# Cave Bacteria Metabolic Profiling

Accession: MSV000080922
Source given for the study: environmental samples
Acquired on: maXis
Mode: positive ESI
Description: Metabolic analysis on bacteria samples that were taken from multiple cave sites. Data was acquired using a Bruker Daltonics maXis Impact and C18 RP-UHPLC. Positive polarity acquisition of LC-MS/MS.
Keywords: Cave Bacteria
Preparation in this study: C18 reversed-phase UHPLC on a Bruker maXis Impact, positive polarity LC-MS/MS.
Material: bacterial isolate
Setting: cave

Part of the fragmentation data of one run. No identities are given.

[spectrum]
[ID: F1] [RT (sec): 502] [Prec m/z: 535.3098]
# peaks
1) m/z 66.9127: 5
2) m/z 129.0945: 7
3) m/z 139.1150: 5
4) m/z 200.2412: 9
5) m/z 213.0837: 6
6) m/z 257.0852: 5
7) m/z 263.1402: 5
8) m/z 298.3484: 9
9) m/z 351.2400: 6
10) m/z 365.1834: 6
11) m/z 422.2051: 5
12) m/z 423.1965: 6
13) m/z 491.3261: 5
14) m/z 535.3069: 100

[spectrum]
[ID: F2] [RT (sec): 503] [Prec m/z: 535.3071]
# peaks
1) m/z 177.1650: 6
2) m/z 213.0789: 7
3) m/z 214.0769: 6
4) m/z 257.0857: 7
5) m/z 270.3119: 15
6) m/z 298.3464: 8
7) m/z 311.0924: 6
8) m/z 363.1782: 6
9) m/z 365.2028: 6
10) m/z 423.1989: 9
11) m/z 425.2189: 11
12) m/z 474.3178: 6
13) m/z 533.3733: 5
14) m/z 535.3073: 100

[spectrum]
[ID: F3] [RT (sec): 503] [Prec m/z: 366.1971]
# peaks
1) m/z 116.9830: 24
2) m/z 131.0026: 33
3) m/z 140.9918: 23
4) m/z 143.0048: 30
5) m/z 157.0157: 24
6) m/z 170.9962: 32
7) m/z 174.9895: 46
8) m/z 181.0552: 26
9) m/z 185.0118: 61
10) m/z 187.0070: 24
11) m/z 189.0080: 32
12) m/z 199.0293: 43
13) m/z 200.2393: 100
14) m/z 213.0413: 27

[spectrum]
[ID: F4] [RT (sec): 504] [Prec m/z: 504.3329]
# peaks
1) m/z 116.0702: 11
2) m/z 120.0815: 11
3) m/z 135.0808: 10
4) m/z 181.1251: 18
5) m/z 197.0842: 16
6) m/z 200.2378: 11
7) m/z 236.1271: 18
8) m/z 270.3187: 72
9) m/z 271.3222: 33
10) m/z 392.2073: 20
11) m/z 393.2091: 12
12) m/z 444.3177: 15
13) m/z 445.3203: 10
14) m/z 504.3337: 100

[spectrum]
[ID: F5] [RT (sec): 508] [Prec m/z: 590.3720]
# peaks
1) m/z 216.1399: 15
2) m/z 234.1511: 25
3) m/z 244.1402: 16
4) m/z 262.1466: 39
5) m/z 278.1397: 18
6) m/z 280.1553: 25
7) m/z 354.2265: 16
8) m/z 358.1989: 16
9) m/z 418.2192: 17
10) m/z 474.2811: 15
11) m/z 478.2467: 19
12) m/z 530.3480: 34
13) m/z 531.3583: 15
14) m/z 590.3726: 100

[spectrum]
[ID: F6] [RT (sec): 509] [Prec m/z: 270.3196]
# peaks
1) m/z 100.1127: 1
2) m/z 102.1290: 3
3) m/z 158.1933: 1
4) m/z 184.2093: 4
5) m/z 185.2114: 1
6) m/z 186.2245: 44
7) m/z 187.2277: 7
8) m/z 270.3193: 100

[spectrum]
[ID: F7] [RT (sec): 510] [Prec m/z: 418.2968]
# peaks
1) m/z 109.0630: 19
2) m/z 119.0922: 13
3) m/z 141.1059: 12
4) m/z 159.0022: 12
5) m/z 171.0244: 13
6) m/z 189.0925: 11
7) m/z 211.1469: 13
8) m/z 224.0353: 12
9) m/z 291.1249: 12
10) m/z 306.1691: 32
11) m/z 359.6985: 11
12) m/z 370.1635: 13
13) m/z 374.2939: 12
14) m/z 418.2988: 100

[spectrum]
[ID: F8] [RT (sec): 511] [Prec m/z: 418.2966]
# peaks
1) m/z 116.0530: 8
2) m/z 127.1145: 9
3) m/z 143.9630: 8
4) m/z 153.0547: 13
5) m/z 171.1428: 12
6) m/z 173.0030: 9
7) m/z 184.8934: 10
8) m/z 197.1245: 8
9) m/z 271.0959: 8
10) m/z 276.1695: 8
11) m/z 306.1713: 18
12) m/z 327.2192: 8
13) m/z 377.2566: 8
14) m/z 418.2947: 100

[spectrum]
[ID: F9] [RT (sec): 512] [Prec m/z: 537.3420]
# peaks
1) m/z 149.0618: 9
2) m/z 200.2374: 9
3) m/z 268.9502: 9
4) m/z 284.9760: 8
5) m/z 353.0427: 8
6) m/z 363.1768: 9
7) m/z 365.1949: 26
8) m/z 413.0959: 8
9) m/z 424.1995: 10
10) m/z 475.2999: 11
11) m/z 477.3217: 21
12) m/z 535.3268: 18
13) m/z 535.3936: 9
14) m/z 537.3440: 100

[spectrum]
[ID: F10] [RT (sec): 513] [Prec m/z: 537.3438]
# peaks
1) m/z 149.0611: 14
2) m/z 213.0742: 14
3) m/z 300.9768: 15
4) m/z 310.9930: 14
5) m/z 318.9902: 13
6) m/z 357.0541: 13
7) m/z 365.1946: 13
8) m/z 396.0991: 13
9) m/z 423.2027: 15
10) m/z 425.2128: 25
11) m/z 477.3207: 29
12) m/z 478.3166: 18
13) m/z 535.3232: 34
14) m/z 537.3427: 100

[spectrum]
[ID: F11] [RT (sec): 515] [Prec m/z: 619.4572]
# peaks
1) m/z 99.0796: 28
2) m/z 115.0770: 42
3) m/z 117.0915: 44
4) m/z 157.1290: 26
5) m/z 239.0934: 48
6) m/z 270.3181: 27
7) m/z 413.9800: 25
8) m/z 415.9565: 29
9) m/z 457.9843: 26
10) m/z 475.9949: 27
11) m/z 477.9871: 34
12) m/z 540.0121: 100
13) m/z 558.0276: 33
14) m/z 617.4530: 35

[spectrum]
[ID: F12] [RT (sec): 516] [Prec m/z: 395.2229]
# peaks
1) m/z 116.9740: 47
2) m/z 158.9963: 82
3) m/z 170.9971: 52
4) m/z 174.9926: 94
5) m/z 176.9863: 43
6) m/z 184.9901: 41
7) m/z 185.0119: 46
8) m/z 189.0083: 100
9) m/z 191.0027: 34
10) m/z 199.0046: 44
11) m/z 199.0278: 55
12) m/z 203.0218: 36
13) m/z 313.1664: 37
14) m/z 331.1805: 42

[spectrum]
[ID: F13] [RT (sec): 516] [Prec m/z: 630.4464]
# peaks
1) m/z 117.0934: 58
2) m/z 175.1319: 86
3) m/z 201.0990: 43
4) m/z 233.1793: 48
5) m/z 234.1566: 43
6) m/z 255.1533: 44
7) m/z 313.2335: 45
8) m/z 331.2092: 78
9) m/z 389.2535: 80
10) m/z 447.2939: 100
11) m/z 487.3531: 40
12) m/z 505.3359: 62
13) m/z 563.3836: 71
14) m/z 572.3981: 48

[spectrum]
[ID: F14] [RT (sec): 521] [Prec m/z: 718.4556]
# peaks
1) m/z 288.1629: 8
2) m/z 306.1735: 7
3) m/z 334.1661: 8
4) m/z 486.2823: 5
5) m/z 546.3104: 20
6) m/z 547.3076: 6
7) m/z 598.4113: 6
8) m/z 606.3288: 6
9) m/z 607.3268: 6
10) m/z 658.4319: 24
11) m/z 659.4308: 13
12) m/z 715.4548: 5
13) m/z 716.4398: 10
14) m/z 718.4532: 100

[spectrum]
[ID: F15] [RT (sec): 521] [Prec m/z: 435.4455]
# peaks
1) m/z 126.9693: 4
2) m/z 145.0169: 5
3) m/z 158.9933: 4
4) m/z 169.0345: 4
5) m/z 171.0005: 5
6) m/z 174.9952: 4
7) m/z 176.9935: 5
8) m/z 189.0124: 5
9) m/z 200.2389: 100
10) m/z 201.2431: 15
11) m/z 270.3166: 18
12) m/z 271.3167: 4
13) m/z 313.1838: 4
14) m/z 335.7595: 4

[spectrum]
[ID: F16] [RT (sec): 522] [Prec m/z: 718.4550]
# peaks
1) m/z 200.2434: 5
2) m/z 334.1653: 9
3) m/z 335.1695: 5
4) m/z 374.1592: 6
5) m/z 434.1830: 9
6) m/z 486.2838: 10
7) m/z 546.3071: 13
8) m/z 547.3023: 8
9) m/z 598.4136: 8
10) m/z 606.3300: 5
11) m/z 658.4290: 20
12) m/z 659.4406: 8
13) m/z 716.4380: 10
14) m/z 718.4540: 100

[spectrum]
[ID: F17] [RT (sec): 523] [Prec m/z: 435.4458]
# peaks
1) m/z 116.1498: 6
2) m/z 116.9722: 5
3) m/z 158.9968: 5
4) m/z 169.0296: 5
5) m/z 185.0097: 4
6) m/z 189.0089: 4
7) m/z 199.0243: 5
8) m/z 200.2391: 100
9) m/z 201.2410: 19
10) m/z 202.2488: 5
11) m/z 270.3199: 13
12) m/z 271.3215: 7
13) m/z 331.1884: 5
14) m/z 433.3206: 5

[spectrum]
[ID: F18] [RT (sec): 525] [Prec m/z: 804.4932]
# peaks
1) m/z 130.1618: 15
2) m/z 171.9744: 8
3) m/z 268.1617: 9
4) m/z 270.1934: 9
5) m/z 378.1973: 10
6) m/z 379.1959: 11
7) m/z 458.0168: 9
8) m/z 632.3477: 17
9) m/z 684.4484: 9
10) m/z 743.4825: 15
11) m/z 744.4707: 48
12) m/z 745.4681: 10
13) m/z 802.4533: 9
14) m/z 804.4944: 100

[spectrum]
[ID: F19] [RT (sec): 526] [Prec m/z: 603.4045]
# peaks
1) m/z 82.0660: 9
2) m/z 182.1545: 9
3) m/z 223.1477: 15
4) m/z 247.1337: 11
5) m/z 251.1434: 12
6) m/z 269.1569: 15
7) m/z 270.3159: 36
8) m/z 271.3201: 14
9) m/z 361.2057: 12
10) m/z 459.3289: 10
11) m/z 491.2687: 12
12) m/z 521.4048: 15
13) m/z 544.3942: 12
14) m/z 603.4041: 100

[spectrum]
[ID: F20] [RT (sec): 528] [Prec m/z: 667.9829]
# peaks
1) m/z 117.0932: 88
2) m/z 175.1352: 68
3) m/z 186.1297: 84
4) m/z 255.1526: 48
5) m/z 332.2144: 62
6) m/z 389.2531: 58
7) m/z 391.2533: 60
8) m/z 447.2976: 67
9) m/z 496.3297: 51
10) m/z 505.3389: 90
11) m/z 506.3469: 60
12) m/z 563.3810: 100
13) m/z 607.4196: 63
14) m/z 608.4258: 49

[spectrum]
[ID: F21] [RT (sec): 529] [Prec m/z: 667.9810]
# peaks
1) m/z 108.0906: 62
2) m/z 117.0934: 62
3) m/z 175.1372: 100
4) m/z 186.1291: 62
5) m/z 278.1330: 50
6) m/z 313.1355: 43
7) m/z 371.2493: 47
8) m/z 389.2561: 86
9) m/z 390.2592: 42
10) m/z 429.2809: 61
11) m/z 447.2951: 66
12) m/z 505.3439: 81
13) m/z 563.3771: 52
14) m/z 621.4235: 42

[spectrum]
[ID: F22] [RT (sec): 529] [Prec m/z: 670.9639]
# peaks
1) m/z 115.0809: 6
2) m/z 117.0938: 10
3) m/z 175.1332: 10
4) m/z 176.1391: 7
5) m/z 188.1125: 6
6) m/z 200.2405: 9
7) m/z 255.1917: 6
8) m/z 267.1313: 12
9) m/z 389.2532: 7
10) m/z 447.3030: 8
11) m/z 449.3086: 8
12) m/z 505.3402: 8
13) m/z 561.3800: 7
14) m/z 670.9606: 100

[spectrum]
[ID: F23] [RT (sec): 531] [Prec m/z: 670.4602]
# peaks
1) m/z 50.0274: 10
2) m/z 100.0883: 10
3) m/z 117.0910: 16
4) m/z 152.0858: 9
5) m/z 197.1190: 13
6) m/z 215.1486: 10
7) m/z 349.3052: 11
8) m/z 389.2478: 10
9) m/z 447.3029: 11
10) m/z 505.3446: 13
11) m/z 563.3710: 10
12) m/z 564.3748: 13
13) m/z 621.4071: 15
14) m/z 670.4593: 100

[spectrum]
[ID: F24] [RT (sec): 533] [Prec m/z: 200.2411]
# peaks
1) m/z 114.1290: 1
2) m/z 116.1445: 24
3) m/z 117.1477: 4
4) m/z 200.2395: 100

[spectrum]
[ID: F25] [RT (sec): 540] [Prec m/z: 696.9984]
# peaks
1) m/z 117.0935: 49
2) m/z 175.1298: 70
3) m/z 200.2417: 53
4) m/z 233.1723: 34
5) m/z 255.1547: 43
6) m/z 273.1712: 49
7) m/z 313.2028: 46
8) m/z 331.2047: 62
9) m/z 389.2447: 49
10) m/z 447.2921: 100
11) m/z 505.3387: 81
12) m/z 561.3559: 38
13) m/z 563.3744: 81
14) m/z 693.4406: 36

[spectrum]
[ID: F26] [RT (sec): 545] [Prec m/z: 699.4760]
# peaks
1) m/z 108.0824: 7
2) m/z 117.0925: 11
3) m/z 155.1842: 6
4) m/z 175.1317: 9
5) m/z 201.2415: 9
6) m/z 313.2016: 7
7) m/z 389.2496: 9
8) m/z 443.8315: 6
9) m/z 447.2854: 7
10) m/z 497.2777: 6
11) m/z 505.3357: 9
12) m/z 563.3760: 8
13) m/z 679.4622: 9
14) m/z 699.4764: 100

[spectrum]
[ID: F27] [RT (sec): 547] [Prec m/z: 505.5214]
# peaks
1) m/z 97.8863: 3
2) m/z 121.0864: 3
3) m/z 121.1017: 3
4) m/z 142.9381: 3
5) m/z 192.0240: 3
6) m/z 200.2388: 15
7) m/z 239.8424: 3
8) m/z 248.9282: 3
9) m/z 269.9365: 3
10) m/z 270.3157: 100
11) m/z 271.3182: 20
12) m/z 272.3244: 7
13) m/z 336.1036: 3
14) m/z 503.3175: 3

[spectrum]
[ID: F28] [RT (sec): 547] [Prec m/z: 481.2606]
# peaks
1) m/z 124.0905: 7
2) m/z 161.0653: 8
3) m/z 176.0741: 9
4) m/z 200.2409: 12
5) m/z 208.0428: 9
6) m/z 251.2481: 8
7) m/z 252.9448: 8
8) m/z 255.0432: 8
9) m/z 277.9374: 8
10) m/z 319.9652: 7
11) m/z 337.2123: 8
12) m/z 345.0653: 8
13) m/z 479.2489: 10
14) m/z 481.2624: 100

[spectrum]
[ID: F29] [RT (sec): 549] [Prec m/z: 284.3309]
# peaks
1) m/z 102.1300: 25
2) m/z 115.9658: 53
3) m/z 116.9709: 21
4) m/z 117.9631: 17
5) m/z 126.9671: 16
6) m/z 186.2229: 51
7) m/z 210.8880: 41
8) m/z 212.8804: 25
9) m/z 215.8925: 22
10) m/z 220.8706: 43
11) m/z 228.8936: 18
12) m/z 230.8772: 31
13) m/z 233.9019: 25
14) m/z 284.3316: 100

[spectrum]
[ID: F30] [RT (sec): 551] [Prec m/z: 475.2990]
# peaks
1) m/z 116.0500: 10
2) m/z 117.9831: 10
3) m/z 123.9622: 10
4) m/z 198.0340: 11
5) m/z 200.2374: 100
6) m/z 242.2838: 15
7) m/z 251.0484: 79
8) m/z 252.0521: 21
9) m/z 269.0653: 11
10) m/z 307.1104: 48
11) m/z 308.1181: 19
12) m/z 363.1742: 41
13) m/z 366.1785: 10
14) m/z 473.3059: 28

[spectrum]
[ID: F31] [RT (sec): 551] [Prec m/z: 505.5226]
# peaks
1) m/z 102.1001: 3
2) m/z 138.0658: 3
3) m/z 186.2221: 7
4) m/z 200.2371: 10
5) m/z 201.2447: 4
6) m/z 228.2608: 3
7) m/z 228.8852: 3
8) m/z 264.8983: 3
9) m/z 270.3162: 100
10) m/z 271.3195: 22
11) m/z 391.3949: 3
12) m/z 394.2275: 2
13) m/z 503.3167: 4
14) m/z 503.4355: 3

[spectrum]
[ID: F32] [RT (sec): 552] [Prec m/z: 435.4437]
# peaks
1) m/z 85.0304: 2
2) m/z 91.0559: 2
3) m/z 95.0498: 2
4) m/z 98.9840: 3
5) m/z 102.1286: 2
6) m/z 116.1457: 2
7) m/z 192.0988: 2
8) m/z 197.9894: 2
9) m/z 200.2385: 100
10) m/z 201.2395: 19
11) m/z 202.2511: 2
12) m/z 270.3151: 26
13) m/z 271.3184: 5
14) m/z 293.0369: 2

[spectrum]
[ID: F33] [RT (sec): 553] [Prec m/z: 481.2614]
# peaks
1) m/z 91.0692: 15
2) m/z 98.9839: 12
3) m/z 137.1356: 11
4) m/z 217.9818: 14
5) m/z 224.9510: 13
6) m/z 231.0377: 12
7) m/z 242.2908: 25
8) m/z 345.8307: 12
9) m/z 403.0515: 13
10) m/z 437.3563: 12
11) m/z 461.9146: 11
12) m/z 462.4360: 12
13) m/z 479.3324: 12
14) m/z 481.2642: 100

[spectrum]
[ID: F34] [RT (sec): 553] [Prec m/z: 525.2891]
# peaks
1) m/z 95.0905: 12
2) m/z 102.0922: 13
3) m/z 117.0997: 13
4) m/z 165.0591: 15
5) m/z 200.2390: 17
6) m/z 262.1075: 12
7) m/z 263.9063: 12
8) m/z 322.9594: 12
9) m/z 323.0130: 14
10) m/z 327.1956: 12
11) m/z 439.8604: 15
12) m/z 441.8092: 12
13) m/z 495.8516: 17
14) m/z 525.2881: 100

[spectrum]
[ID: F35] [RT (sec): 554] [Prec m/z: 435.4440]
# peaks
1) m/z 72.0748: 2
2) m/z 89.0639: 2
3) m/z 98.9855: 2
4) m/z 116.1440: 2
5) m/z 120.8920: 2
6) m/z 148.9754: 2
7) m/z 173.0038: 2
8) m/z 200.2381: 100
9) m/z 201.2424: 15
10) m/z 202.2491: 2
11) m/z 270.3177: 28
12) m/z 271.3185: 5
13) m/z 272.3268: 2
14) m/z 313.1718: 2

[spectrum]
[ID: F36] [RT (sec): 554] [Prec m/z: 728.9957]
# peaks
1) m/z 175.1339: 15
2) m/z 219.1051: 9
3) m/z 233.1732: 9
4) m/z 293.1025: 12
5) m/z 313.1979: 9
6) m/z 314.1998: 8
7) m/z 371.2380: 8
8) m/z 389.2498: 11
9) m/z 447.2874: 13
10) m/z 448.2937: 11
11) m/z 505.3295: 10
12) m/z 561.3709: 9
13) m/z 622.4255: 10
14) m/z 728.9962: 100

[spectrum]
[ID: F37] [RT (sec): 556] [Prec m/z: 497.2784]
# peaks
1) m/z 90.9781: 15
2) m/z 183.0231: 13
3) m/z 193.1856: 13
4) m/z 200.2391: 18
5) m/z 272.9266: 12
6) m/z 284.1927: 12
7) m/z 319.8445: 13
8) m/z 351.0472: 13
9) m/z 386.8622: 12
10) m/z 441.2145: 23
11) m/z 455.3543: 15
12) m/z 477.2482: 12
13) m/z 495.2385: 23
14) m/z 497.2769: 100

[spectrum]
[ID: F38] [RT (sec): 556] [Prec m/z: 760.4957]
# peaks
1) m/z 130.1646: 14
2) m/z 272.1765: 10
3) m/z 281.1548: 11
4) m/z 324.1677: 12
5) m/z 336.1760: 17
6) m/z 380.1900: 11
7) m/z 476.1632: 10
8) m/z 588.3497: 17
9) m/z 630.3749: 10
10) m/z 648.3552: 11
11) m/z 700.4900: 18
12) m/z 701.4738: 10
13) m/z 758.4925: 10
14) m/z 760.4968: 100

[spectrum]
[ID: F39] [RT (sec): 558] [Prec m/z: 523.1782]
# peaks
1) m/z 209.0820: 77
2) m/z 251.0516: 62
3) m/z 252.9281: 69
4) m/z 268.9347: 80
5) m/z 270.9500: 62
6) m/z 275.9550: 74
7) m/z 288.9595: 70
8) m/z 296.9711: 100
9) m/z 300.9663: 70
10) m/z 323.0161: 95
11) m/z 367.0546: 72
12) m/z 423.1058: 70
13) m/z 424.1207: 69
14) m/z 495.8362: 66

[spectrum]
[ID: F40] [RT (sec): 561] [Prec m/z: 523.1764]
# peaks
1) m/z 86.0967: 52
2) m/z 130.0006: 41
3) m/z 199.2049: 48
4) m/z 251.0470: 55
5) m/z 256.9214: 52
6) m/z 260.9346: 63
7) m/z 274.9574: 59
8) m/z 284.9717: 48
9) m/z 308.1169: 58
10) m/z 342.1783: 45
11) m/z 363.1642: 100
12) m/z 385.8072: 53
13) m/z 403.0858: 45
14) m/z 405.0906: 64

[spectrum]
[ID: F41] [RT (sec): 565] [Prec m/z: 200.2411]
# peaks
1) m/z 114.1283: 2
2) m/z 116.1444: 24
3) m/z 117.1474: 2
4) m/z 200.2389: 100

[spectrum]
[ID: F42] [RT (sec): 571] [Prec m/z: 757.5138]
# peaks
1) m/z 117.0898: 18
2) m/z 175.1330: 18
3) m/z 186.1217: 36
4) m/z 200.2361: 26
5) m/z 201.2386: 14
6) m/z 255.1732: 14
7) m/z 313.2012: 25
8) m/z 389.2436: 22
9) m/z 447.2941: 17
10) m/z 448.2999: 16
11) m/z 505.3338: 18
12) m/z 564.3875: 25
13) m/z 737.5092: 15
14) m/z 757.5200: 100

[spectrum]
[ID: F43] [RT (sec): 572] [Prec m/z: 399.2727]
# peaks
1) m/z 115.9580: 17
2) m/z 116.9777: 12
3) m/z 143.0095: 11
4) m/z 149.0966: 14
5) m/z 158.1873: 13
6) m/z 178.9956: 11
7) m/z 245.9984: 13
8) m/z 315.8153: 12
9) m/z 316.0238: 12
10) m/z 329.2336: 13
11) m/z 338.3524: 12
12) m/z 379.3030: 11
13) m/z 397.3596: 14
14) m/z 399.2708: 100

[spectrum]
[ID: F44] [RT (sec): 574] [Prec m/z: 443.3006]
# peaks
1) m/z 109.1056: 9
2) m/z 135.1108: 9
3) m/z 163.1558: 9
4) m/z 179.0753: 9
5) m/z 184.8859: 9
6) m/z 196.1252: 10
7) m/z 200.2395: 39
8) m/z 241.0878: 10
9) m/z 245.1230: 8
10) m/z 264.1353: 8
11) m/z 275.0685: 8
12) m/z 416.3898: 9
13) m/z 417.3777: 9
14) m/z 443.2970: 100

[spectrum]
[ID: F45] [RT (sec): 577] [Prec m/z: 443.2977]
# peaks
1) m/z 93.0678: 16
2) m/z 119.1583: 11
3) m/z 129.0684: 11
4) m/z 130.1625: 13
5) m/z 140.0557: 11
6) m/z 145.1017: 12
7) m/z 177.1306: 11
8) m/z 200.2396: 42
9) m/z 201.2456: 17
10) m/z 272.0691: 12
11) m/z 287.1588: 12
12) m/z 290.1307: 11
13) m/z 424.3627: 11
14) m/z 443.2973: 100

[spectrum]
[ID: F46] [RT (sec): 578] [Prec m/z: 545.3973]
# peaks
1) m/z 130.0346: 4
2) m/z 130.1590: 3
3) m/z 177.0911: 3
4) m/z 197.7626: 4
5) m/z 200.2380: 100
6) m/z 201.2397: 22
7) m/z 228.2661: 3
8) m/z 242.2852: 6
9) m/z 256.3022: 4
10) m/z 270.3168: 27
11) m/z 271.3176: 13
12) m/z 272.3094: 4
13) m/z 439.8033: 3
14) m/z 543.0129: 3

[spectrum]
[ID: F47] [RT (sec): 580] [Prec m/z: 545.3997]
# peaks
1) m/z 95.0885: 3
2) m/z 116.1490: 3
3) m/z 146.9925: 3
4) m/z 183.9360: 3
5) m/z 200.2384: 100
6) m/z 201.2435: 19
7) m/z 207.1781: 3
8) m/z 229.2765: 3
9) m/z 242.2853: 4
10) m/z 270.3156: 28
11) m/z 271.3193: 7
12) m/z 363.1649: 3
13) m/z 440.8508: 3
14) m/z 543.2878: 3

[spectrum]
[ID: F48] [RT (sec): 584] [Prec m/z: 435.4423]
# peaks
1) m/z 87.0584: 2
2) m/z 89.0618: 1
3) m/z 98.9829: 3
4) m/z 116.1445: 3
5) m/z 133.0850: 1
6) m/z 160.8584: 1
7) m/z 176.8424: 1
8) m/z 178.0021: 1
9) m/z 178.1135: 1
10) m/z 186.2188: 2
11) m/z 200.2382: 100
12) m/z 201.2415: 17
13) m/z 270.3158: 28
14) m/z 271.3192: 5

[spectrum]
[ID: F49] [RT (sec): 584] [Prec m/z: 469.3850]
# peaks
1) m/z 64.9879: 4
2) m/z 68.0322: 5
3) m/z 95.0573: 5
4) m/z 102.0578: 4
5) m/z 128.1397: 5
6) m/z 181.0543: 4
7) m/z 200.2346: 4
8) m/z 201.2354: 7
9) m/z 229.2791: 4
10) m/z 298.3135: 4
11) m/z 318.1471: 5
12) m/z 336.8107: 5
13) m/z 388.0511: 4
14) m/z 469.3859: 100

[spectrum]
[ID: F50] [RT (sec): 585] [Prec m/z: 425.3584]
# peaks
1) m/z 47.9512: 9
2) m/z 102.1020: 12
3) m/z 133.0896: 9
4) m/z 141.1612: 10
5) m/z 145.0202: 10
6) m/z 163.0846: 11
7) m/z 191.0006: 9
8) m/z 191.0226: 9
9) m/z 200.2386: 11
10) m/z 202.0484: 9
11) m/z 256.3024: 10
12) m/z 277.1193: 10
13) m/z 310.9904: 12
14) m/z 425.3578: 100

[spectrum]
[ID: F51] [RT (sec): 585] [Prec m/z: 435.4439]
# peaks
1) m/z 116.1440: 2
2) m/z 151.0348: 1
3) m/z 151.0812: 1
4) m/z 177.0859: 2
5) m/z 186.2243: 1
6) m/z 199.7608: 1
7) m/z 200.1149: 1
8) m/z 200.2383: 100
9) m/z 201.2410: 16
10) m/z 202.2397: 2
11) m/z 241.0415: 1
12) m/z 270.3156: 18
13) m/z 271.3211: 6
14) m/z 390.2748: 1

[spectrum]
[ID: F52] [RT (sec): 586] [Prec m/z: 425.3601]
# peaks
1) m/z 89.0600: 8
2) m/z 99.9722: 11
3) m/z 116.1421: 10
4) m/z 133.9718: 8
5) m/z 177.0832: 9
6) m/z 177.1043: 9
7) m/z 188.0917: 8
8) m/z 189.0016: 8
9) m/z 216.0663: 8
10) m/z 239.1472: 13
11) m/z 257.1045: 9
12) m/z 324.3278: 12
13) m/z 423.3400: 8
14) m/z 425.3602: 100

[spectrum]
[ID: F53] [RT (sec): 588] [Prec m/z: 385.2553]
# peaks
1) m/z 77.0343: 17
2) m/z 105.0720: 16
3) m/z 106.0666: 12
4) m/z 107.0865: 12
5) m/z 109.0685: 14
6) m/z 116.1464: 15
7) m/z 128.9624: 14
8) m/z 139.0837: 12
9) m/z 146.0996: 13
10) m/z 183.1225: 12
11) m/z 200.2394: 15
12) m/z 277.0170: 12
13) m/z 383.3320: 12
14) m/z 385.2545: 100

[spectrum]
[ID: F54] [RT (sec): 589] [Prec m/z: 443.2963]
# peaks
1) m/z 91.0539: 10
2) m/z 107.9646: 7
3) m/z 131.1682: 9
4) m/z 162.8995: 7
5) m/z 165.0708: 7
6) m/z 200.2351: 17
7) m/z 201.2352: 7
8) m/z 205.1687: 7
9) m/z 266.1421: 8
10) m/z 273.0580: 8
11) m/z 315.9213: 8
12) m/z 373.0842: 8
13) m/z 441.3621: 8
14) m/z 443.2954: 100

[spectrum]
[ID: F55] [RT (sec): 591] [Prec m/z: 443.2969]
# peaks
1) m/z 96.0873: 9
2) m/z 161.0753: 7
3) m/z 179.1763: 7
4) m/z 193.9681: 7
5) m/z 200.2383: 17
6) m/z 222.1657: 7
7) m/z 268.9347: 8
8) m/z 269.1107: 8
9) m/z 318.2323: 7
10) m/z 351.2107: 7
11) m/z 404.1278: 7
12) m/z 440.4120: 7
13) m/z 441.3218: 8
14) m/z 443.2968: 100

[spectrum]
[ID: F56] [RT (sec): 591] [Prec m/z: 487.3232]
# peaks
1) m/z 86.0635: 7
2) m/z 102.1261: 8
3) m/z 110.0335: 7
4) m/z 111.1289: 7
5) m/z 130.1570: 10
6) m/z 144.1761: 12
7) m/z 161.1434: 7
8) m/z 199.1487: 6
9) m/z 202.2463: 7
10) m/z 256.3046: 7
11) m/z 306.2066: 7
12) m/z 321.0825: 6
13) m/z 485.3357: 7
14) m/z 487.3233: 100

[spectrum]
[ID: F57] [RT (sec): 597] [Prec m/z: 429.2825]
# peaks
1) m/z 68.9436: 7
2) m/z 107.0844: 8
3) m/z 119.1215: 7
4) m/z 130.1608: 15
5) m/z 132.0895: 7
6) m/z 135.0808: 8
7) m/z 163.1177: 7
8) m/z 165.0835: 7
9) m/z 200.2367: 11
10) m/z 324.3297: 9
11) m/z 370.1986: 7
12) m/z 427.2988: 7
13) m/z 427.3412: 11
14) m/z 429.2818: 100

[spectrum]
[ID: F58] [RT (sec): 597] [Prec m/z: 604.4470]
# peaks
1) m/z 102.0941: 12
2) m/z 130.1606: 97
3) m/z 200.2389: 39
4) m/z 256.3028: 28
5) m/z 257.2976: 14
6) m/z 270.3152: 100
7) m/z 271.3209: 19
8) m/z 298.3425: 13
9) m/z 307.0910: 13
10) m/z 414.9771: 11
11) m/z 547.3852: 21
12) m/z 565.2380: 11
13) m/z 602.4412: 50
14) m/z 604.4503: 11

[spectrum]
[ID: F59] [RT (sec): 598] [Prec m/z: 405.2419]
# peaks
1) m/z 102.0881: 5
2) m/z 118.0155: 7
3) m/z 128.0611: 6
4) m/z 128.1382: 6
5) m/z 130.1598: 100
6) m/z 131.1642: 9
7) m/z 150.9860: 6
8) m/z 172.1296: 5
9) m/z 200.2400: 27
10) m/z 235.2075: 6
11) m/z 242.2900: 11
12) m/z 243.2873: 5
13) m/z 270.3173: 12
14) m/z 272.0046: 6

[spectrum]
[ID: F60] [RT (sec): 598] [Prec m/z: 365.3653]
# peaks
1) m/z 111.0850: 2
2) m/z 116.1448: 5
3) m/z 130.1574: 2
4) m/z 183.1873: 4
5) m/z 189.8790: 2
6) m/z 195.0383: 2
7) m/z 200.1600: 2
8) m/z 200.2382: 100
9) m/z 201.2399: 12
10) m/z 270.3133: 3
11) m/z 271.3232: 2
12) m/z 284.2957: 11
13) m/z 324.3609: 2
14) m/z 349.3162: 2
